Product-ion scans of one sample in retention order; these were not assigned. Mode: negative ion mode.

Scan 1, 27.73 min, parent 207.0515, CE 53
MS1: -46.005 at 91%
strong (>30%): 54.8113 61.0484 63.7745 73.2754 73.9916 80.0282 89.4971 165.3292

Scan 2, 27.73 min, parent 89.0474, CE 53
strong (>30%): 71.0139 87.0093

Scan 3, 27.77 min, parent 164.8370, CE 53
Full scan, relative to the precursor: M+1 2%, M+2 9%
strong (>30%): 164.8373
medium (5-30%): 53.3464 67.2993 68.0155 88.4818 91.4320 99.9237

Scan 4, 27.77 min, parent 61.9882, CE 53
strong (>30%): 61.9883

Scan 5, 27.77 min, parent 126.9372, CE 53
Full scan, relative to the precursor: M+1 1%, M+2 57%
strong (>30%): 73.0335 82.9464 84.8385 97.6707 107.2072
medium (5-30%): 51.4055

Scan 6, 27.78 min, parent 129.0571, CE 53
strong (>30%): 81.8052 85.8133 108.0254 108.6629

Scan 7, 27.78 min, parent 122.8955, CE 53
strong (>30%): 50.6587 55.4819 56.6429 58.0959 99.7210 109.0681

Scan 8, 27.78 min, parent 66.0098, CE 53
strong (>30%): 66.0097
medium (5-30%): 55.1686 57.3945
weak (<5%): 50.8736 50.8762 61.6578

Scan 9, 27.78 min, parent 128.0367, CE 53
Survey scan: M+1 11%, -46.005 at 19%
strong (>30%): 53.9272 56.9082 78.9839 91.9745

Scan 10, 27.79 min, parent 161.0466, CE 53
strong (>30%): 64.8720 140.0172

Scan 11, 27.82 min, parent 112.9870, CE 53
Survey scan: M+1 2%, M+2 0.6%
strong (>30%): 68.9958
medium (5-30%): 52.9908 56.0879 73.0914 83.9945

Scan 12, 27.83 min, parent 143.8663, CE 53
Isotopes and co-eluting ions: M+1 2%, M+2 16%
strong (>30%): 91.9749 109.0798 109.9615 143.8670

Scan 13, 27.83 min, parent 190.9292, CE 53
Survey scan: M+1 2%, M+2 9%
strong (>30%): 57.7847 61.3280 87.9256 102.2126 102.9494 103.5219 107.4519 127.5221 130.3436 175.5013

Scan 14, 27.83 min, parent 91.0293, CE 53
strong (>30%): 57.9411 71.8193 83.7953 86.2633 86.4260 91.0294

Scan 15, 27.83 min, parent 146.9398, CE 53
strong (>30%): 61.9883
medium (5-30%): 83.6097 91.9758
weak (<5%): 51.6952 54.0898 58.5914 63.7340 70.1766 89.0251 95.2800 96.2721

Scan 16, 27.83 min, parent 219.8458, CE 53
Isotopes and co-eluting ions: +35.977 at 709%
strong (>30%): 184.8769 187.9922 202.8881 219.8458
medium (5-30%): 89.0014

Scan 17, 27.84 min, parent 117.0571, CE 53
strong (>30%): 99.9268 112.1507
medium (5-30%): 51.9389

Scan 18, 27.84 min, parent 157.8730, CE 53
strong (>30%): 57.9754
medium (5-30%): 50.1920 52.3207 52.3556 61.8210 71.6190 75.1440

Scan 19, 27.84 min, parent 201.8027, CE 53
strong (>30%): 50.9234 61.3390 68.5173 87.4206 94.0942 96.4713 127.7046 142.6123 171.7926

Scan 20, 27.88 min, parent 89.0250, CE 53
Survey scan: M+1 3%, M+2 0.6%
strong (>30%): 89.0251
weak (<5%): 71.0138 87.0095

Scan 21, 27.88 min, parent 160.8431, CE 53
strong (>30%): 160.8432
weak (<5%): 55.0333 55.3286 68.7868 74.7948 99.8086

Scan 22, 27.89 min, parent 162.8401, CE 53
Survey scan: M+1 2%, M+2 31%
strong (>30%): 162.8403
weak (<5%): 127.0795 145.9427 154.8085

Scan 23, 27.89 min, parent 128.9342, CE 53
strong (>30%): 62.0217 84.9442 94.0121

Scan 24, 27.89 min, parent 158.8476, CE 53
strong (>30%): 68.0192 89.9430 134.9337 158.8482

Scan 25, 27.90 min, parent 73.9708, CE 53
strong (>30%): 57.2001

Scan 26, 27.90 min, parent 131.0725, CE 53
strong (>30%): 50.2916 54.3115 63.4044 67.2109 89.9903 129.4989

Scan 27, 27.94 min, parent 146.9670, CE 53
strong (>30%): 61.9883
medium (5-30%): 88.0359 89.0249
weak (<5%): 50.9715

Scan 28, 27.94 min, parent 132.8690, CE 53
strong (>30%): 132.8691
medium (5-30%): 52.8804 53.6155 55.8487 80.8117

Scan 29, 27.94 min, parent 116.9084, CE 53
strong (>30%): 99.9268
medium (5-30%): 50.4155 64.1467 80.9572 84.3529 105.3810

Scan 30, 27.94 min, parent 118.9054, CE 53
strong (>30%): 51.1418 61.9116 72.1024 77.3898

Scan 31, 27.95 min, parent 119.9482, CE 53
strong (>30%): 61.9883
medium (5-30%): 57.7788 87.9492 108.4614

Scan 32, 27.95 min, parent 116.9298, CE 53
strong (>30%): 99.9269 116.9301
medium (5-30%): 54.4539 73.0298 81.6055 85.7132 89.8331 104.3893

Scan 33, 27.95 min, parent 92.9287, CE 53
strong (>30%): 54.5538 60.4219 65.9984 73.9103 88.2730

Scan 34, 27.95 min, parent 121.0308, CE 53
strong (>30%): 94.2668 100.4734 108.6996 118.1324 121.0310

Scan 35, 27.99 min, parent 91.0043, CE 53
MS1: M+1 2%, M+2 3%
strong (>30%): 65.1204 86.0512

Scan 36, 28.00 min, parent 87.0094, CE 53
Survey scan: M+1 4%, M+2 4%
strong (>30%): 55.2374 56.9200 59.7792 65.3719 77.6426

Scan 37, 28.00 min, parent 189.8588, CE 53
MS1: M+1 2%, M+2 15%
strong (>30%): 61.9882 143.8661 161.8765
medium (5-30%): 91.9752 103.9550 119.1153 189.8586

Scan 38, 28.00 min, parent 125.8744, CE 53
strong (>30%): 71.9943 79.9974 96.6020

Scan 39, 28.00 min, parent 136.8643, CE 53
strong (>30%): 57.8226 74.2845 93.0353 97.7529 123.3135 136.8646

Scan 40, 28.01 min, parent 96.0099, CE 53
strong (>30%): 50.0033 55.8269 57.6849 59.6651 69.7672 91.9749

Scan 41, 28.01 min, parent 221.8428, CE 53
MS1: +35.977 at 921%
strong (>30%): 70.0110 108.1530 135.0693

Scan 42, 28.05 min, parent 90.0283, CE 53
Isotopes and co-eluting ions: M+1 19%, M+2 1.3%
strong (>30%): 90.0284
medium (5-30%): 51.8554 55.4236 87.1356

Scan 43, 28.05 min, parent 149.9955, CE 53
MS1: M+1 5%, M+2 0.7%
strong (>30%): 60.4212 78.1938 80.6931 84.7105 95.5744 96.1757 97.7106 106.0057 122.2085 138.7518 149.9961

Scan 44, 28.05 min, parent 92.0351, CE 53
strong (>30%): 92.0352
medium (5-30%): 77.2295 82.7332 85.4451

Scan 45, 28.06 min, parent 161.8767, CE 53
strong (>30%): 51.5983 56.4967 66.1054 82.1670 86.7401 87.5969 95.1022 123.7668 128.6398 140.2505 143.8657

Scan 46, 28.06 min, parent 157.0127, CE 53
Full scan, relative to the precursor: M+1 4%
strong (>30%): 54.1841 63.5394 89.0250 100.7538 108.5910 140.7893

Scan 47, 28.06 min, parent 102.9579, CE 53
strong (>30%): 51.8484 76.9039

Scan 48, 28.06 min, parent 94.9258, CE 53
strong (>30%): 58.1283 59.1477 65.5763 86.1747

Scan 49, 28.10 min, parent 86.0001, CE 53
strong (>30%): 86.0002
medium (5-30%): 51.9864 62.0056 62.0625

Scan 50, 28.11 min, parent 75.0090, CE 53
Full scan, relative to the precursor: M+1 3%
strong (>30%): 75.0089
medium (5-30%): 62.4487 68.5744

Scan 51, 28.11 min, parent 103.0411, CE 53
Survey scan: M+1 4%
strong (>30%): 57.0344 59.0137 73.0297 103.0413

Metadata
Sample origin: Rattus norvegicus
MS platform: Thermo Q Exactive Orbitrap
Preparation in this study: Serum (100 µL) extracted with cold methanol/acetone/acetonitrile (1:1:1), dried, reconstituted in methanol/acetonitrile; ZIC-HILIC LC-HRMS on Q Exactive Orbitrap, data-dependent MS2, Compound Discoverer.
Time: 3 weeks treatment
Health: control (group housed)
Treatment: fluoxetine
Material: serum
Dose: 15 mg/kg/day
Project: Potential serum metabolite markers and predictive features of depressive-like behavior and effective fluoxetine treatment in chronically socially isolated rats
